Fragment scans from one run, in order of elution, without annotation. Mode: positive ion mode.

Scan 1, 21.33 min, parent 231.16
170.8476/1.00; 188.9367/0.46; 199.0457/0.24; 129.0351/0.10;
213.1517/0.05; 210.1924/0.05; 147.0322/0.04; 175.2048/0.03;
218.7778/0.03; 145.0004/0.02

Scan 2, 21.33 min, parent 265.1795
210.1478/1.00; 192.0856/0.55; 186.1400/0.50; 184.9135/0.42;
248.1785/0.35; 209.0651/0.33; 136.1178/0.29; 190.9676/0.25;
134.9639/0.23; 220.1715/0.21

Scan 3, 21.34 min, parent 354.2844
174.8725/1.00; 175.7980/0.80; 102.9994/0.80; 337.7957/0.46;
103.9557/0.38; 177.0631/0.29; 338.9492/0.28; 104.9735/0.16;
337.0990/0.10; 314.8210/0.07

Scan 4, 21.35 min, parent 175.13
133.8454/1.00; 133.0413/0.81; 103.0855/0.81; 156.9265/0.70;
143.0943/0.41; 147.0746/0.37; 131.0680/0.27; 87.9716/0.20;
148.1768/0.15; 118.9935/0.13

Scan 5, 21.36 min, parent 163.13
106.9896/1.00; 88.9375/0.40; 120.9621/0.13; 122.0276/0.12;
135.1729/0.08; 145.1929/0.05; 100.8822/0.05; 143.0368/0.04;
91.0290/0.04; 120.0349/0.03

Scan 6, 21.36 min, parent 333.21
333.2101/1.00; 315.2495/0.92; 148.9727/0.85; 255.2322/0.73;
287.1650/0.50; 296.8862/0.39; 250.1771/0.21; 277.0107/0.21;
121.0984/0.20; 183.2197/0.16

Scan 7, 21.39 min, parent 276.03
257.1974/1.00; 173.1294/0.91; 234.8563/0.83; 239.1070/0.69;
183.1870/0.47; 258.3092/0.42; 159.0603/0.40; 174.1420/0.37;
170.0569/0.33; 240.2521/0.25

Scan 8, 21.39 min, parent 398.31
337.1132/1.00; 354.1111/0.19; 353.3617/0.19; 362.4133/0.13;
175.1359/0.12; 380.2403/0.11; 363.3365/0.10; 380.9944/0.09;
292.0312/0.08; 325.4016/0.08

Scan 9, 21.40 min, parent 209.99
127.1124/1.00; 194.2496/0.53; 168.8825/0.44; 192.1116/0.41;
186.9745/0.12; 173.7972/0.12; 171.9708/0.10; 188.9925/0.09;
151.0435/0.09; 154.1684/0.08

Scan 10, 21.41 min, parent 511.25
453.2039/1.00; 413.0334/0.17; 469.4604/0.17; 267.1208/0.11;
378.2082/0.10; 365.2864/0.07; 438.8908/0.07; 383.1706/0.07;
454.2152/0.06; 339.2361/0.06

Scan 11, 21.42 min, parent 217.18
199.1411/1.00; 175.9071/0.55; 184.9830/0.45; 175.0177/0.31;
157.1346/0.28; 170.9152/0.19; 111.0725/0.14; 189.2393/0.12;
72.9721/0.10; 101.0935/0.09

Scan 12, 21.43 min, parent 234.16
163.0481/1.00; 198.1199/0.80; 181.0770/0.73; 216.9690/0.09;
213.1077/0.09; 125.0886/0.08; 97.0347/0.08; 191.8850/0.07;
95.1222/0.06; 122.8340/0.06

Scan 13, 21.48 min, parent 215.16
127.0904/1.00; 197.0506/0.73; 173.9375/0.72; 173.0669/0.59;
183.1124/0.34; 155.1002/0.27; 197.8831/0.23; 179.1057/0.16;
194.8242/0.16; 186.8655/0.16

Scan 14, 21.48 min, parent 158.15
101.9672/1.00; 116.9011/0.30; 106.9732/0.06; 75.9128/0.05;
115.8493/0.05; 140.1770/0.02; 98.0919/0.02; 59.9918/0.02;
57.0090/0.02; 143.0333/0.02

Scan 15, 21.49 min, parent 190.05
148.9162/1.00; 148.1378/0.27; 172.0303/0.23; 171.1046/0.21;
177.8966/0.19; 146.9979/0.14; 169.0103/0.14; 99.9417/0.11;
103.0155/0.11; 162.1740/0.11

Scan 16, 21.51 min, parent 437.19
391.8539/1.00; 391.0020/0.84; 419.2249/0.23; 376.9998/0.19;
282.8199/0.16; 401.0121/0.14; 323.1140/0.13; 418.4296/0.11;
149.1164/0.10; 262.9083/0.09

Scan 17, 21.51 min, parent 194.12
152.8644/1.00; 165.9809/0.53; 134.9325/0.46; 152.0023/0.08;
179.2046/0.07; 57.9410/0.06; 99.9346/0.05; 106.9830/0.04;
158.8854/0.03; 148.1911/0.03

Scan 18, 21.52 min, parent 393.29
149.1115/1.00; 375.0925/0.91; 149.9815/0.91; 280.1918/0.51;
151.0484/0.50; 262.0379/0.39; 346.9216/0.34; 203.1460/0.27;
308.7777/0.26; 256.9724/0.22

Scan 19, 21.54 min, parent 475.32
316.9994/1.00; 457.3883/0.70; 428.8575/0.60; 394.1158/0.58;
456.3682/0.42; 334.7929/0.31; 434.1392/0.31; 365.3805/0.28;
431.3387/0.24; 415.3371/0.23

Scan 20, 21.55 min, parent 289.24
202.9823/1.00; 220.8738/0.38; 271.0656/0.37; 247.7364/0.10;
268.3045/0.09; 145.0502/0.09; 232.9960/0.08; 250.7231/0.06;
216.9391/0.06; 159.0305/0.06

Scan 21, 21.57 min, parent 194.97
153.8744/1.00; 167.1671/0.57; 134.9462/0.38; 166.0029/0.34;
177.0164/0.12; 174.1355/0.10; 152.8575/0.08; 138.0485/0.08;
178.9996/0.07; 57.9097/0.07

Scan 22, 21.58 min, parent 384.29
174.9840/1.00; 336.8762/0.47; 366.3485/0.09; 205.0617/0.07;
279.0497/0.07; 289.9915/0.06; 141.0928/0.05; 339.2169/0.05;
347.8693/0.04; 265.0374/0.04

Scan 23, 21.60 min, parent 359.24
341.3407/1.00; 318.0233/0.71; 313.3008/0.71; 278.2755/0.37;
314.3536/0.35; 332.1665/0.34; 291.3542/0.25; 302.8168/0.21;
320.7811/0.19; 297.0543/0.18

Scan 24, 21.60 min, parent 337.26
319.1980/1.00; 320.2102/0.22; 327.8034/0.05; 135.0334/0.04;
302.1927/0.04; 295.9970/0.04; 266.1207/0.03; 295.3081/0.03;
263.3223/0.02; 291.3592/0.02

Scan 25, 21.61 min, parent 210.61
168.0894/1.00; 195.1313/0.52; 194.0565/0.51; 192.2167/0.38;
185.0928/0.32; 190.0376/0.31; 193.1161/0.20; 136.9785/0.18;
169.1283/0.18; 182.0374/0.15

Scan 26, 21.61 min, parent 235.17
179.0609/1.00; 193.9181/0.24; 217.0582/0.11; 193.1468/0.09;
128.9546/0.07; 123.0650/0.06; 175.1530/0.05; 214.1875/0.05;
176.0257/0.04; 104.9103/0.04

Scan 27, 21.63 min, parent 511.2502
454.1672/1.00; 414.2910/0.76; 340.0969/0.54; 467.1900/0.39;
413.2453/0.35; 453.1565/0.22; 484.1149/0.15; 326.1169/0.15;
325.0944/0.14; 454.7382/0.12

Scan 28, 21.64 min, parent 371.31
259.0627/1.00; 128.9680/0.40; 240.8733/0.40; 146.8246/0.27;
354.0531/0.21; 290.1016/0.17; 268.1960/0.17; 353.2665/0.14;
314.8883/0.12; 328.8580/0.09

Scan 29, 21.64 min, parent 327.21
309.1576/1.00; 148.9594/0.58; 213.0967/0.19; 294.7856/0.13;
245.1048/0.12; 215.0906/0.10; 291.1035/0.10; 285.6908/0.08;
300.1028/0.08; 142.8782/0.07

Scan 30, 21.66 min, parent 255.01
87.8950/1.00; 237.0761/0.28; 205.1131/0.10; 234.0096/0.08;
195.0700/0.08; 236.1053/0.08; 213.1213/0.08; 130.1498/0.08;
185.0119/0.06; 120.9306/0.06

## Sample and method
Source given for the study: sea water
Acquired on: TSQ Vantage (Thermo Scientific)
Material: surface seawater
Setting: coastal bay, surface water
Method: reverse phase LC, TSQ Vantage SRM, ESI
Study: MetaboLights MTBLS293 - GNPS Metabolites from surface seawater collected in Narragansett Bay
